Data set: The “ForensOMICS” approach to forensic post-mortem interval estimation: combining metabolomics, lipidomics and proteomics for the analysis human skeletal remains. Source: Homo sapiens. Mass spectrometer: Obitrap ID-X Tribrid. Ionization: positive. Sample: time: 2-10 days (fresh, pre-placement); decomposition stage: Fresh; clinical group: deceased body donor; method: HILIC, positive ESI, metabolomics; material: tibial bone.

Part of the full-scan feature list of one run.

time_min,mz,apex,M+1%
2.49,229.1539,2.4e5,-
2.49,768.5224,1.9e5,123
2.49,340.1960,1.9e5,-
2.49,108.0551,1.6e5,-
2.49,592.1573,1.6e5,-
2.49,123.1163,1.0e5,-
2.49,395.3044,1.0e5,-
2.49,574.1433,9.8e4,-
2.49,591.9069,8.9e4,-
2.49,721.5051,8.3e4,-
2.49,798.5432,7.7e4,-
2.49,293.1099,7.4e4,-
2.49,574.3939,7.3e4,-
2.50,744.5031,1.5e5,144
2.50,783.1979,1.1e5,120
2.50,346.2581,9.4e4,-
2.50,602.9132,7.4e4,-
2.51,562.8865,6.9e4,-
2.51,328.2472,6.8e4,-
2.51,584.8995,6.8e4,-
2.52,209.1376,2.2e5,-
2.52,170.1169,1.5e5,-
2.52,759.1789,1.0e5,146
2.52,603.1646,9.7e4,-
2.52,284.1693,8.1e4,-
2.52,773.8536,7.2e4,115
2.52,614.1711,6.4e4,-
2.53,328.1956,3.8e5,-
2.53,377.1778,1.4e5,-
2.53,333.1510,1.4e5,-
2.53,305.1153,8.8e4,-
2.54,421.2043,6.6e4,-
2.55,118.0857,9.7e4,-
2.56,238.1641,9.2e4,-
2.56,525.3232,6.7e4,-
2.57,460.2744,3.5e5,22
2.57,504.3005,2.6e5,-
2.57,548.3264,1.7e5,-
2.57,567.3604,6.3e4,-
2.58,304.2989,2.5e5,-
